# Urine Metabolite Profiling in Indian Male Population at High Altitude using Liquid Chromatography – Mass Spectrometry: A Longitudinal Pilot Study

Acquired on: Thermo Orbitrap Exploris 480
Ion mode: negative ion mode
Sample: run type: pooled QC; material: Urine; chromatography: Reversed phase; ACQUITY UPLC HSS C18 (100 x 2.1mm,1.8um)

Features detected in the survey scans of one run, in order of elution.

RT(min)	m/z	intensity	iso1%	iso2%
6.52	368.0797	5.9e6	-	-
6.52	474.2515	4.3e6	-	-
6.52	206.0815	4.2e6	-	-
6.52	127.0762	4.0e6	-	-
6.52	253.1438	3.4e6	-	-
6.52	391.1961	3.2e6	-	-
6.52	679.2066	2.7e6	-	-
6.52	331.1211	2.5e6	-	-
6.54	369.0816	1.8e7	-	-
6.54	285.1335	1.8e7	-	-
6.54	637.2155	1.2e7	24	-
6.54	167.0345	1.2e7	-	-
6.54	389.1264	1.0e7	15	-
6.54	386.1267	7.6e6	-	-
6.54	246.9910	7.1e6	-	-
6.54	284.0622	6.9e6	-	-
6.54	453.1752	6.4e6	-	-
6.54	193.0500	3.6e6	-	-
6.54	588.2469	3.5e6	-	-
6.54	344.1162	3.3e6	-	-
6.54	471.1683	3.3e6	-	-
6.54	351.1073	3.0e6	-	-
6.55	615.1371	1.8e7	26	-
6.55	585.1267	1.5e7	30	-
6.55	369.1178	1.4e7	-	-
6.55	303.0978	1.3e7	-	-
6.55	695.2028	1.2e7	-	-
6.55	413.1077	7.4e6	-	-
6.55	390.1579	5.5e6	38	-
6.55	258.1339	4.8e6	-	-
6.55	245.0924	4.8e6	-	-
6.55	403.1055	4.2e6	-	-
6.55	319.1309	4.1e6	-	-
6.55	253.1074	3.6e6	-	-
6.55	163.0396	2.7e6	-	-
6.57	303.1076	9.0e6	-	-
6.57	313.1648	8.8e6	19	-
6.57	477.1757	8.6e6	-	-
6.57	167.0709	6.3e6	-	-
6.57	445.1632	5.9e6	-	-
6.57	162.0225	5.3e6	-	-
6.57	357.0816	4.5e6	-	-
6.57	394.1527	4.0e6	-	-
6.57	303.0900	3.8e6	-	-
6.57	281.1134	3.6e6	-	-
6.57	320.1164	3.5e6	-	-
6.57	329.1597	3.4e6	-	-
6.57	269.1022	3.2e6	-	-
6.57	368.1703	3.1e6	-	-
6.57	299.0675	2.5e6	-	-
6.59	385.1855	1.7e7	17	-
6.59	332.1165	1.1e7	-	-
6.59	464.1038	6.0e6	-	-
6.59	394.0952	5.8e6	42	-
6.59	392.1815	4.4e6	-	-
6.59	370.0769	4.0e6	-	-
6.59	158.0606	3.7e6	-	-
6.59	279.1229	3.5e6	-	-
6.59	493.2276	2.8e6	-	-
6.59	375.1109	2.6e6	-	-
6.60	237.0397	2.0e7	-	-
6.60	141.0918	1.9e7	-	-
6.60	121.0293	1.8e7	-	-
6.60	387.2012	1.7e7	-	-
6.60	407.1909	1.6e7	21	-
6.60	269.1387	1.1e7	-	-
6.60	153.0916	9.7e6	-	-
6.60	633.1959	7.6e6	38	-
6.60	334.1320	7.2e6	-	-
6.60	295.0814	6.5e6	-	-
6.60	419.1547	6.4e6	32	-
6.60	245.1022	4.6e6	-	-
6.60	306.9943	2.7e6	-	-
6.60	149.0604	2.6e6	-	-
6.60	301.0378	2.6e6	-	-
6.60	745.3267	2.5e6	-	-
6.62	383.1336	2.0e7	22	-
6.62	329.1233	1.7e7	16	-
6.62	405.0484	1.3e7	-	-
6.62	477.2325	1.1e7	-	-
6.62	257.0481	8.5e6	-	-
6.62	387.1285	7.5e6	-	-
6.62	279.0536	7.3e6	-	-
6.62	485.1472	7.2e6	-	-
6.62	370.1318	6.7e6	-	-
6.62	571.1839	6.6e6	-	-
6.62	362.1630	6.6e6	-	-
6.62	277.1071	4.4e6	-	-
6.62	310.0745	4.0e6	-	-
6.62	253.0710	3.9e6	-	-
6.62	369.1543	3.8e6	-	-
6.62	461.1652	3.8e6	-	-
6.62	489.1962	3.6e6	-	-
6.62	371.1338	3.2e6	-	-
6.62	362.1891	3.1e6	-	-
6.64	296.0953	2.0e7	15	-
6.64	499.2170	1.3e7	-	-
6.64	359.1700	1.1e7	19	-
6.64	229.1438	1.1e7	-	-
6.64	333.1546	9.4e6	-	-
6.64	399.1648	8.3e6	22	-
6.64	647.1634	8.1e6	28	-
6.64	216.1234	7.6e6	-	-
6.64	251.0124	7.1e6	-	-
6.64	239.0918	6.5e6	-	-
6.64	529.2276	6.3e6	-	-
6.64	151.0397	6.1e6	-	-
6.64	602.2082	5.9e6	-	-
6.64	407.1368	5.4e6	-	-
6.64	234.9733	4.7e6	-	-
6.64	471.1493	4.5e6	-	-
6.64	348.1475	4.5e6	-	-
6.64	523.1475	4.3e6	-	-
6.64	393.2118	4.0e6	-	-
6.64	330.1914	3.3e6	-	-
6.64	171.1022	2.8e6	-	-
6.64	462.2049	2.6e6	-	-
6.65	231.1231	2.0e7	14	-
6.65	414.1943	1.2e7	-	-
6.65	387.1108	1.1e7	-	-
6.65	175.0971	1.1e7	-	-
6.65	317.1134	8.7e6	-	-
6.65	299.1128	8.7e6	-	-
6.65	413.1441	8.1e6	-	-
6.65	496.1810	8.0e6	-	-
6.65	281.1386	7.5e6	-	-
6.65	446.1846	7.5e6	-	-
6.65	344.1703	6.7e6	-	-
6.65	389.2169	4.7e6	-	-
6.65	297.0065	4.6e6	-	-
6.65	889.3678	4.4e6	-	-
6.65	903.3477	4.3e6	-	-
6.65	360.1476	4.0e6	-	-
6.65	489.1390	3.9e6	-	-
6.65	151.0761	3.6e6	-	-
6.65	617.2255	3.4e6	-	-
6.65	159.1022	3.0e6	-	-
6.65	343.1209	2.8e6	-	-
6.65	463.1808	2.8e6	-	-
6.67	325.0919	1.9e7	-	-
6.67	229.0169	1.8e7	-	-
6.67	571.1476	1.7e7	22	-
6.67	493.1006	8.7e6	-	-
6.67	331.1389	6.5e6	-	-
6.67	899.3162	3.6e6	-	-
6.67	331.1753	3.0e6	-	-
6.67	271.0274	2.7e6	-	-
6.67	887.3527	2.5e6	-	-
6.69	491.1920	1.8e7	-	-
6.69	361.1856	1.6e7	-	-
6.69	292.1182	8.8e6	-	-
6.69	217.1438	7.3e6	-	-
6.69	491.2117	7.3e6	-	-
6.69	397.1491	6.9e6	-	-
6.69	256.1183	5.6e6	-	-
6.69	282.9910	5.0e6	-	-
6.69	308.1529	4.7e6	-	-
6.69	885.3008	4.7e6	-	-
6.69	280.1182	3.4e6	-	-
6.69	165.0553	2.6e6	-	-
6.70	510.1965	1.8e7	-	-
6.70	142.0659	1.7e7	-	-
6.70	247.1543	1.7e7	-	-
6.70	397.1128	1.6e7	28	-
6.70	287.1492	1.6e7	-	-
6.70	349.1856	1.5e7	14	-
6.70	168.0450	8.8e6	-	-
6.70	273.0066	8.5e6	-	-
6.70	528.1893	7.8e6	-	-
6.70	289.0744	7.1e6	-	-
6.70	281.0229	6.5e6	-	-
6.70	189.1127	6.5e6	-	-
6.70	275.0588	6.2e6	-	-
6.70	388.1423	5.6e6	-	-
6.70	771.3061	5.5e6	-	-
6.70	383.0067	4.5e6	-	-
6.70	311.1492	4.2e6	-	-
6.70	330.1008	3.5e6	-	-
6.70	199.0871	3.2e6	-	-
6.70	250.9682	2.9e6	-	-
6.70	517.2275	2.7e6	-	-
6.70	327.1441	2.7e6	-	-
6.72	549.1963	2.0e7	-	-
6.72	315.0978	1.4e7	-	-
6.72	160.0763	1.3e7	-	-
6.72	785.3218	9.3e6	-	-
6.72	390.1581	9.2e6	-	-
6.72	879.3266	7.8e6	-	-
6.72	271.1179	7.6e6	-	-
6.72	183.1021	6.9e6	-	-
6.72	871.3576	5.5e6	-	-
6.72	473.1649	5.5e6	-	-
6.72	311.1127	4.9e6	-	-
6.72	384.1732	4.8e6	-	-
6.72	831.3271	4.5e6	-	-
6.72	869.3427	3.6e6	-	-
6.72	405.2117	3.3e6	-	-
6.72	777.3530	3.0e6	-	-
6.72	727.2437	2.9e6	-	-
6.72	301.1284	2.7e6	-	-
6.72	355.1387	2.6e6	-	-
6.72	799.3005	2.5e6	-	-
6.74	513.2326	1.8e7	-	-
6.74	593.1895	1.3e7	-	-
6.74	845.3425	1.2e7	34	-
6.74	257.1023	1.0e7	-	-
6.74	137.0241	8.4e6	-	-
6.74	353.0866	6.2e6	-	-
6.74	837.3732	5.9e6	-	-
6.74	527.2119	5.4e6	-	-
6.74	891.3474	5.4e6	-	-
6.74	493.2275	5.2e6	-	-
6.74	371.1699	5.1e6	-	-
6.74	789.3530	4.1e6	-	-
6.74	847.3591	3.8e6	-	-
6.74	731.3112	3.0e6	-	-
6.74	813.3167	2.9e6	-	-
6.74	376.1787	2.8e6	-	-
6.74	849.3736	2.6e6	-	-
6.74	251.1281	2.6e6	-	-
6.75	433.2065	1.9e7	-	-
6.75	654.2785	1.6e7	-	-
6.75	385.1855	1.4e7	22	-
6.75	327.1076	1.3e7	-	-
6.75	640.3320	1.2e7	-	-
6.75	121.0293	9.6e6	-	-
6.75	751.3374	9.5e6	-	-
6.75	691.3166	8.0e6	-	-
6.75	437.1439	7.9e6	-	-
6.75	859.3211	7.2e6	-	-
6.75	707.3113	6.1e6	-	-
6.75	481.2427	5.1e6	-	-
6.75	285.1700	3.3e6	-	-
6.75	359.0795	2.8e6	-	-
6.77	651.2308	1.9e7	-	-
6.77	655.3068	1.8e7	27	-
6.77	751.3996	5.9e6	-	-
6.77	492.1949	4.1e6	-	-
6.77	441.1389	4.0e6	-	-
6.79	695.3376	1.7e7	-	-
6.79	364.1025	1.6e7	-	-
6.79	165.0915	1.5e7	-	-
6.79	270.1473	1.3e7	-	-
6.79	655.3431	1.3e7	-	-
6.79	226.3897	1.2e7	-	-
6.79	675.3325	1.1e7	-	-
6.79	276.0868	1.0e7	-	-
6.79	145.0615	9.0e6	-	-
6.79	427.1233	8.6e6	-	-
6.79	251.1394	8.2e6	-	-
6.79	629.2917	8.2e6	-	-
6.79	653.3271	7.8e6	-	-
6.79	457.1623	7.8e6	-	-
6.79	631.3429	6.2e6	-	-
6.79	715.3641	5.7e6	-	-
6.79	246.0476	5.1e6	-	-
6.79	447.0919	4.8e6	-	-
6.79	701.3481	4.8e6	-	-
6.79	306.1372	4.7e6	-	-
6.79	305.1262	4.4e6	-	-
6.79	645.3222	4.1e6	-	-
6.79	345.1001	4.0e6	-	-
6.79	303.0535	4.0e6	-	-
6.79	629.3274	4.0e6	-	-
6.79	272.1574	2.8e6	-	-
6.80	695.3011	1.9e7	-	-
6.80	697.3536	1.6e7	-	-
6.80	475.2171	1.5e7	-	-
6.80	657.3224	1.1e7	-	-
6.80	426.1474	6.9e6	-	-
6.80	531.2798	6.6e6	-	-
6.80	489.2326	5.5e6	-	-
6.80	643.3430	4.4e6	-	-
6.80	653.2910	4.2e6	-	-
6.80	341.1230	4.0e6	-	-
6.80	411.1284	3.8e6	-	-
6.80	393.2384	3.3e6	-	-
6.80	323.1127	3.2e6	-	-
6.80	392.1737	2.8e6	-	-
6.82	203.1283	1.9e7	-	-
6.82	223.0605	1.8e7	-	-
6.82	540.2105	1.6e7	-	-
6.82	507.1889	1.1e7	-	-
6.82	246.0741	1.0e7	27	-
6.82	457.1710	8.5e6	-	-
6.82	473.2015	8.5e6	26	-
6.82	471.1857	4.6e6	-	-
6.82	545.2587	4.3e6	-	-
6.82	322.1321	4.2e6	-	-
6.82	335.1348	3.3e6	-	-
6.84	572.2519	1.5e7	-	-
6.84	279.1341	1.5e7	-	-
6.84	373.1856	1.2e7	29	-
6.84	461.2015	8.2e6	-	-
6.84	867.3632	8.2e6	-	-
6.84	811.4212	7.4e6	-	-
6.84	463.2171	6.7e6	-	-
6.84	449.2378	6.2e6	-	-
6.84	323.0586	5.8e6	-	-
6.84	601.1578	5.8e6	-	-
6.84	815.3324	4.9e6	-	-
6.84	469.1703	4.2e6	-	-
6.84	360.1586	3.5e6	-	-
6.86	425.1264	1.6e7	21	-
6.86	827.3322	1.4e7	62	-
6.86	685.2154	1.3e7	-	-
6.86	871.3579	1.1e7	-	-
6.86	179.0708	9.3e6	-	-
6.86	259.1179	7.5e6	-	-
6.86	295.1291	7.3e6	-	-
6.86	883.3577	7.1e6	36	-
6.86	248.9889	6.4e6	-	-
6.86	841.3108	6.0e6	-	-
6.86	743.2745	5.6e6	-	-
6.86	869.3789	5.0e6	-	-
6.86	817.3477	5.0e6	-	-
6.86	359.0431	4.5e6	-	-
6.86	275.0223	4.4e6	-	-
6.86	1084.5392	4.3e6	-	-
6.86	825.3155	4.2e6	-	-
6.86	885.3731	4.2e6	-	-
6.86	787.3189	4.0e6	-	-
6.86	869.3429	3.9e6	-	-
6.86	787.3002	3.9e6	-	-
6.86	340.1754	3.9e6	-	-
6.86	616.2782	3.9e6	-	-
6.86	789.3163	3.4e6	-	-
6.86	973.4622	3.4e6	-	-
6.86	655.3249	3.3e6	-	-
6.86	799.3010	3.3e6	-	-
6.86	787.3374	2.8e6	-	-
6.86	458.2100	2.8e6	-	-
6.87	218.9785	4.3e6	-	-
6.87	282.1339	4.1e6	-	-
6.87	801.3152	3.9e6	-	-
6.87	419.2275	3.8e6	-	-
6.87	343.1751	3.4e6	-	-
6.87	205.0898	3.4e6	-	-
6.87	871.3942	3.4e6	-	-
6.87	316.1215	3.3e6	-	-
6.87	428.1734	2.8e6	-	-
6.87	273.0067	2.8e6	-	-
6.87	424.1425	2.7e6	-	-
6.89	307.1325	1.9e7	-	-
6.89	206.0816	1.8e7	-	-
6.89	459.1860	1.5e7	20	-
6.89	407.0641	1.4e7	-	-
6.89	206.9518	1.1e7	-	-
6.89	391.1597	1.0e7	-	-
6.89	194.0453	9.7e6	-	-
6.89	320.1528	8.0e6	-	-
6.89	335.0764	6.2e6	-	-
6.89	489.1964	5.6e6	-	-
6.89	149.0604	5.3e6	-	-
6.89	226.0173	5.2e6	-	-
6.89	291.0900	4.6e6	-	-
6.89	450.1759	3.3e6	-	-
6.89	421.2067	3.1e6	-	-
6.91	175.0243	2.0e7	-	-
6.91	431.2272	1.7e7	24	-
6.91	447.2221	1.2e7	22	-
6.91	543.2801	8.1e6	-	-
6.91	387.0743	6.8e6	-	-
6.91	537.2325	6.3e6	-	-
6.91	419.1910	5.6e6	-	-
6.91	429.0483	5.3e6	-	-
6.91	483.1859	4.4e6	-	-
6.91	269.1024	4.1e6	-	-
6.91	753.2962	3.2e6	-	-
6.91	433.1966	3.2e6	-	-
6.92	505.2640	2.0e7	-	-
6.92	400.1423	1.8e7	-	-
6.92	363.2013	1.5e7	21	-
6.92	375.2012	1.5e7	20	-
6.92	479.2274	1.4e7	-	-
6.92	295.1179	9.2e6	-	-
6.92	250.0570	6.9e6	-	-
6.92	725.2831	6.0e6	-	-
6.92	357.1908	5.9e6	-	-
6.92	767.3112	5.8e6	-	-
6.92	701.2645	5.1e6	-	-
6.92	281.1499	4.0e6	-	-
6.92	487.1605	3.3e6	-	-
6.92	377.1443	3.3e6	-	-
6.92	357.1368	3.1e6	-	-
6.94	198.1130	1.3e7	-	-
6.94	162.0226	1.2e7	-	-
6.94	435.1858	5.1e6	-	-
6.94	308.0338	4.9e6	-	-
6.94	303.1441	4.3e6	-	-
6.94	476.2206	3.6e6	-	-
6.94	433.1129	2.9e6	-	-
6.94	236.9889	2.6e6	-	-
6.94	519.2434	2.6e6	-	-
6.94	527.2846	2.6e6	-	-
6.94	293.1498	2.5e6	-	-
6.96	203.1283	1.4e7	-	-
6.96	297.0971	1.2e7	-	-
6.96	387.2012	1.1e7	-	-
6.96	370.1318	8.5e6	-	-
